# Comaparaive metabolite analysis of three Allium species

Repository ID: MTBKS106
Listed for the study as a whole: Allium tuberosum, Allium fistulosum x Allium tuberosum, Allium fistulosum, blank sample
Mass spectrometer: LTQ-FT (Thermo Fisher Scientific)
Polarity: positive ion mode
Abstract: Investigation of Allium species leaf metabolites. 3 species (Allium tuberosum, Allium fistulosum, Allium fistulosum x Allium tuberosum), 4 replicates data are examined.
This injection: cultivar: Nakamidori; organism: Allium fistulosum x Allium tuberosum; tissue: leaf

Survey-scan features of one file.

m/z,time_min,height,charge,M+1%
598.228,28.83,2.4e4,-,-
283.100,28.83,1.4e4,-,-
282.102,28.86,5.3e4,-,-
818.412,28.86,1.9e4,-,-
313.107,28.89,5.3e4,-,-
541.281,28.89,1.9e4,-,-
317.090,28.92,2.0e4,-,-
419.170,28.95,1.0e5,-,-
505.099,28.95,2.0e4,-,-
325.248,28.98,4.4e4,-,-
242.074,28.98,3.2e4,-,-
266.232,28.98,3.2e4,-,-
227.983,28.98,1.5e4,-,-
1187.454,29.01,4.0e4,-,-
661.358,29.01,3.5e4,-,-
283.100,29.11,1.7e4,-,-
1120.728,29.11,1.5e4,-,-
142.097,29.14,4.5e4,-,-
818.914,29.14,2.2e4,-,-
376.042,29.18,4.2e4,-,-
789.334,29.21,3.2e4,-,-
558.920,29.21,2.8e4,-,-
872.490,29.21,2.3e4,-,-
810.343,29.21,1.5e4,-,-
628.194,29.21,1.5e4,-,-
810.399,29.25,7.2e4,-,-
282.101,29.28,9.3e4,-,-
223.064,29.28,3.7e4,-,-
818.412,29.28,1.5e4,-,-
703.286,29.31,5.1e4,-,-
745.296,29.31,3.3e4,-,-
264.090,29.35,2.9e4,-,-
382.029,29.38,1.7e4,-,-
236.184,29.41,4.8e4,-,-
249.206,29.41,3.3e4,-,-
224.012,29.45,8.7e4,-,-
142.097,29.48,3.4e4,-,-
534.052,29.48,3.2e4,-,-
609.310,29.48,1.3e4,-,-
378.043,29.52,1.3e4,-,-
282.101,29.55,8.8e4,-,-
1011.509,29.55,3.0e4,2,108
362.017,29.55,2.8e4,-,-
224.012,29.58,7.3e4,-,-
697.182,29.58,5.7e4,-,-
242.074,29.58,3.2e4,-,-
1118.685,29.58,1.5e4,-,-
610.228,29.65,4.7e4,-,-
552.223,29.65,4.3e4,-,-
266.232,29.65,3.4e4,-,-
378.029,29.65,1.8e4,-,-
242.073,29.71,2.9e4,-,-
619.020,29.74,2.8e4,-,-
348.973,29.77,2.9e4,-,-
163.024,29.80,8.4e4,-,-
811.302,29.80,8.0e4,-,-
303.976,29.80,3.0e4,-,-
811.377,29.80,2.7e4,-,-
309.997,29.80,2.3e4,-,-
316.096,29.80,1.9e4,-,-
163.025,29.83,8.6e4,-,-
469.964,29.83,8.5e4,-,-
163.022,29.83,4.6e4,-,-
327.037,29.83,4.1e4,-,-
204.049,29.83,2.9e4,-,-
380.026,29.83,1.6e4,-,-
589.066,29.86,4.7e4,-,-
204.052,29.86,3.5e4,-,-
578.310,29.86,2.3e4,-,-
609.260,29.89,6.2e4,-,-
620.015,29.89,3.1e4,-,-
812.415,29.89,1.9e4,-,-
609.289,29.92,1.0e5,-,-
810.374,29.92,5.9e4,-,-
580.217,29.92,4.5e4,-,-
468.075,29.92,2.1e4,-,-
497.029,29.95,5.7e4,-,-
142.097,29.98,4.2e4,-,-
463.130,30.01,3.0e4,-,-
198.185,30.01,1.9e4,-,-
558.585,30.04,3.1e4,-,-
533.200,30.04,2.3e4,-,-
382.029,30.04,1.8e4,-,-
540.946,30.07,4.4e4,-,-
223.063,30.07,3.9e4,-,-
559.254,30.07,2.5e4,-,-
241.071,30.07,1.8e4,-,-
612.289,30.07,1.5e4,-,-
1103.701,30.11,2.6e4,-,-
610.304,30.11,1.6e4,-,-
358.165,30.16,8.6e4,-,-
558.920,30.16,3.4e4,-,-
966.437,30.16,3.4e4,-,-
317.090,30.16,2.5e4,-,-
309.997,30.16,1.9e4,-,-
242.077,30.16,1.6e4,-,-
611.167,30.16,1.4e4,-,-
142.097,30.19,3.9e4,-,-
243.071,30.22,3.2e4,-,-
810.400,30.25,7.7e4,-,-
163.025,30.29,4.8e4,-,-
224.012,30.32,9.7e4,-,-
266.232,30.35,3.6e4,-,-
1120.727,30.35,2.1e4,-,-
195.088,30.35,1.5e4,-,-
376.042,30.37,4.2e4,-,-
419.191,30.37,2.5e4,-,-
163.024,30.41,3.9e4,-,-
282.101,30.43,7.8e4,-,-
243.123,30.43,2.6e4,-,-
540.602,30.43,1.8e4,-,-
380.036,30.46,1.7e4,-,-
382.029,30.46,1.6e4,-,-
223.064,30.49,4.3e4,-,-
554.176,30.52,1.8e4,-,-
242.077,30.52,1.7e4,-,-
327.057,30.55,3.9e4,-,-
224.012,30.58,1.0e5,-,-
163.024,30.58,2.9e4,-,-
198.185,30.58,1.3e4,-,-
227.983,30.61,1.4e4,-,-
224.012,30.64,8.1e4,-,-
223.064,30.64,3.7e4,-,-
818.412,30.64,2.2e4,2,100
610.261,30.64,1.7e4,-,-
611.168,30.64,1.4e4,-,-
332.279,30.70,4.9e4,-,-
142.097,30.70,3.3e4,-,-
500.158,30.70,2.9e4,-,-
382.028,30.73,1.6e4,-,-
266.232,30.76,2.7e4,-,-
810.844,30.79,1.8e4,-,-
315.089,30.79,1.4e4,-,-
204.051,30.79,1.4e4,-,-
347.085,30.82,3.0e4,-,-
163.025,30.82,2.5e4,-,-
415.018,30.82,1.8e4,-,-
223.064,30.85,5.4e4,-,-
264.090,30.85,3.0e4,-,-
540.947,30.88,5.9e4,-,-
1147.089,30.88,2.2e4,-,-
554.175,30.88,1.7e4,-,-
282.101,30.91,8.4e4,1,21
225.112,30.94,4.0e4,-,-
459.285,30.94,3.4e4,-,-
489.036,30.94,1.5e4,-,-
506.098,30.94,1.4e4,-,-
1124.679,30.94,1.3e4,-,-
358.165,30.97,8.1e4,-,-
236.184,30.97,5.1e4,-,-
612.243,30.97,1.6e4,-,-
244.190,31.00,1.1e5,-,-
224.012,31.02,1.0e5,-,-
541.281,31.02,2.8e4,-,-
284.098,31.02,1.5e4,-,-
266.232,31.05,3.0e4,-,-
380.163,31.05,2.9e4,-,-
685.275,31.11,8.9e4,1,43
142.097,31.11,3.6e4,-,-
537.149,31.11,2.4e4,-,-
909.314,31.11,1.9e4,-,-
327.057,31.14,6.1e4,-,-
195.088,31.14,1.6e4,-,-
242.074,31.17,4.0e4,-,-
308.000,31.17,2.4e4,-,-
1495.681,31.20,2.0e4,-,-
224.012,31.23,9.4e4,-,-
778.307,31.23,2.6e4,-,-
224.186,31.23,1.5e4,-,-
379.039,31.27,7.1e4,-,-
283.031,31.27,3.8e4,-,-
609.261,31.30,5.7e4,-,-
282.101,31.33,9.9e4,-,-
415.017,31.33,1.5e4,-,-
376.042,31.40,4.1e4,-,-
317.090,31.40,3.7e4,-,-
301.042,31.40,2.2e4,-,-
419.190,31.40,2.0e4,-,-
327.057,31.43,1.0e5,-,-
236.184,31.43,5.0e4,-,-
561.231,31.43,4.7e4,-,-
558.585,31.43,3.0e4,-,-
382.029,31.43,1.9e4,-,-
609.310,31.43,1.5e4,-,-
142.097,31.46,3.9e4,-,-
315.087,31.46,1.8e4,-,-
380.036,31.46,1.7e4,-,-
470.357,31.46,1.4e4,-,-
778.307,31.52,4.5e4,-,-
243.071,31.52,4.0e4,-,-
264.090,31.52,3.4e4,-,-
608.071,31.52,2.3e4,-,-
506.098,31.52,1.9e4,-,-
224.012,31.55,8.6e4,-,-
198.185,31.55,2.1e4,-,-
282.101,31.61,1.0e5,-,-
818.913,31.61,1.8e4,-,-
534.052,31.64,4.4e4,-,-
249.206,31.64,3.6e4,-,-
541.281,31.64,2.7e4,-,-
685.276,31.68,7.4e4,1,52
1123.676,31.68,2.1e4,-,-
224.012,31.71,9.8e4,-,-
475.160,31.71,7.6e4,-,-
647.163,31.71,3.4e4,-,-
142.097,31.71,3.3e4,-,-
266.232,31.71,3.0e4,-,-
564.265,31.74,8.4e4,-,-
411.113,31.74,4.7e4,-,-
393.103,31.74,4.7e4,-,-
223.064,31.78,4.6e4,-,-
332.279,31.81,8.6e4,-,-
283.031,31.81,7.2e4,-,-
909.315,31.81,3.2e4,-,-
163.024,31.81,2.5e4,-,-
376.042,31.84,4.4e4,-,-
142.098,31.84,4.3e4,-,-
243.071,31.84,4.0e4,-,-
811.387,31.84,1.8e4,-,-
283.032,31.87,6.5e4,-,-
480.157,31.87,2.0e4,-,-
211.028,31.90,1.0e5,-,-
391.284,31.90,2.2e4,-,-
204.050,31.90,1.8e4,-,-
224.012,31.93,7.2e4,-,-
252.054,31.93,6.5e4,-,-
523.238,31.93,5.1e4,-,-
810.875,31.93,4.9e4,-,-
497.029,31.93,4.8e4,-,-
577.157,31.93,3.3e4,-,-
1132.736,31.93,1.5e4,-,-
204.051,31.96,8.7e4,-,-
618.020,31.96,4.6e4,-,-
351.979,31.96,3.8e4,-,-
303.976,31.96,2.6e4,-,-
872.289,31.96,2.3e4,-,-
391.109,31.96,1.8e4,-,-
811.919,31.99,8.0e4,-,-
236.185,31.99,4.3e4,-,-
194.517,31.99,3.2e4,-,-
819.301,31.99,2.6e4,-,-
348.973,31.99,1.9e4,-,-
223.064,32.02,3.5e4,-,-
468.076,32.05,2.4e4,-,-
378.043,32.08,1.5e4,-,-
558.585,32.11,4.0e4,-,-
505.099,32.11,2.7e4,-,-
204.052,32.11,1.9e4,-,-
818.413,32.15,2.2e4,-,-
242.074,32.18,3.9e4,-,-
142.097,32.18,3.4e4,-,-
872.090,32.18,2.3e4,-,-
541.281,32.18,2.3e4,-,-
758.569,32.20,1.7e4,-,-
554.175,32.20,1.5e4,-,-
315.089,32.20,1.5e4,-,-
163.025,32.23,2.4e4,-,-
818.914,32.23,1.7e4,-,-
609.261,32.29,5.9e4,-,-
812.418,32.29,2.7e4,-,-
666.023,32.32,3.9e4,-,-
198.185,32.32,1.6e4,-,-
520.973,32.35,7.8e4,-,-
258.501,32.35,5.2e4,-,-
310.953,32.35,5.0e4,-,-
376.042,32.35,4.1e4,-,-
423.044,32.35,3.2e4,-,-
1005.813,32.35,2.2e4,-,-
194.517,32.38,5.9e4,-,-
819.301,32.38,4.9e4,-,-
242.074,32.38,3.8e4,-,-
391.284,32.38,1.7e4,-,-
504.006,32.41,3.3e4,-,-
810.449,32.45,2.8e4,2,90
1495.672,32.45,2.4e4,-,-
1120.727,32.45,1.6e4,-,-
142.097,32.48,3.9e4,-,-
241.071,32.48,1.5e4,-,-
655.267,32.48,1.4e4,-,-
539.616,32.51,2.1e4,-,-
224.012,32.57,1.0e5,-,-
535.052,32.57,1.7e4,-,-
382.029,32.59,2.2e4,-,-
1006.063,32.59,2.1e4,-,-
541.281,32.62,2.1e4,-,-
376.031,32.62,1.9e4,-,-
224.186,32.62,1.4e4,-,-
284.098,32.62,1.3e4,-,-
242.074,32.65,3.5e4,-,-
470.357,32.65,1.6e4,-,-
314.269,32.68,9.0e4,-,-
1123.677,32.68,2.0e4,-,-
578.813,32.68,1.5e4,-,-
505.099,32.71,3.2e4,-,-
223.064,32.73,6.1e4,-,-
315.096,32.76,3.3e4,-,-
1147.081,32.80,1.9e4,-,-
818.914,32.80,1.7e4,-,-
554.176,32.83,1.6e4,-,-
378.029,32.83,1.6e4,-,-
506.098,32.83,1.5e4,-,-
142.097,32.86,3.7e4,-,-
449.266,32.86,3.1e4,-,-
579.118,32.86,2.0e4,-,-
198.185,32.86,1.5e4,-,-
1006.313,32.86,1.3e4,-,-
359.748,32.89,2.2e4,-,-
419.190,32.92,2.4e4,-,-
714.551,32.92,2.1e4,-,-
242.077,32.95,1.8e4,-,-
421.049,33.01,4.4e4,-,-
194.517,33.01,3.0e4,-,-
819.302,33.01,3.0e4,-,-
314.272,33.04,4.2e4,-,-
194.517,33.04,3.7e4,-,-
213.024,33.04,2.1e4,-,-
580.218,33.07,4.6e4,-,-
1118.688,33.07,1.7e4,-,-
283.100,33.10,2.7e4,-,-
382.029,33.10,1.9e4,-,-
810.433,33.13,5.9e4,-,-
163.025,33.13,1.7e4,-,-
223.064,33.16,4.0e4,-,-
243.071,33.19,4.8e4,-,-
558.920,33.19,3.3e4,-,-
223.064,33.22,5.7e4,-,-
142.097,33.22,3.4e4,-,-
317.090,33.25,4.2e4,-,-
962.295,33.25,3.8e4,-,-
297.082,33.25,1.8e4,-,-
282.101,33.28,9.9e4,-,-
1027.591,33.28,5.4e4,2,107
332.279,33.28,2.1e4,-,-
962.794,33.28,1.5e4,-,-
269.812,33.31,2.1e4,-,-
378.029,33.31,1.7e4,-,-
611.169,33.31,1.6e4,-,-
380.023,33.31,1.4e4,-,-
628.194,33.31,1.4e4,-,-
315.096,33.34,3.1e4,-,-
1028.343,33.37,3.6e4,-,-
541.281,33.37,3.4e4,-,-
227.983,33.37,1.5e4,-,-
810.934,33.40,4.7e4,-,-
376.032,33.40,2.4e4,-,-
682.090,33.40,1.8e4,-,-
558.585,33.43,3.7e4,-,-
1028.593,33.43,2.4e4,-,-
235.184,33.43,1.4e4,-,-
224.012,33.46,1.1e5,-,-
242.074,33.46,4.7e4,-,-
551.425,33.46,2.0e4,-,-
198.185,33.46,1.6e4,-,-
142.098,33.51,3.6e4,-,-
810.399,33.54,9.4e4,-,-
559.215,33.54,3.8e4,-,-
1124.682,33.54,2.0e4,-,-
308.001,33.54,1.9e4,-,-
377.041,33.56,7.1e4,-,-
325.041,33.56,2.2e4,-,-
381.035,33.59,3.7e4,-,-
249.206,33.59,3.1e4,-,-
770.404,33.59,1.7e4,-,-
415.018,33.59,1.4e4,-,-
264.090,33.63,5.4e4,-,-
578.311,33.63,2.3e4,-,-
235.176,33.63,2.1e4,-,-
211.028,33.65,9.5e4,-,-
1027.841,33.65,7.2e4,-,-
1027.340,33.65,3.3e4,-,-
1147.076,33.65,2.4e4,-,-
1102.672,33.65,1.6e4,-,-
351.979,33.68,7.4e4,-,-
640.319,33.68,4.5e4,-,-
537.149,33.68,3.5e4,-,-
1355.415,33.68,3.4e4,3,143
376.032,33.68,2.6e4,-,-
252.054,33.70,4.9e4,-,-
610.306,33.70,1.9e4,-,-
211.028,33.73,8.6e4,-,-
811.437,33.73,2.4e4,-,-
609.310,33.73,1.7e4,-,-
198.185,33.73,1.6e4,-,-
1046.578,33.75,9.6e4,-,-
769.401,33.75,4.3e4,-,-
284.097,33.75,2.0e4,-,-
787.411,33.75,2.0e4,-,-
848.647,33.78,5.0e4,-,-
810.381,33.78,3.9e4,1,51
609.241,33.78,1.7e4,-,-
1046.327,33.80,7.9e4,2,98
848.448,33.80,7.2e4,-,-
848.247,33.80,6.9e4,-,-
1047.079,33.80,4.9e4,-,-
1060.057,33.80,4.1e4,-,-
1059.807,33.80,3.9e4,-,-
1046.078,33.80,3.2e4,-,-
308.001,33.80,2.6e4,-,-
316.093,33.83,8.0e4,1,12
848.047,33.83,5.5e4,-,-
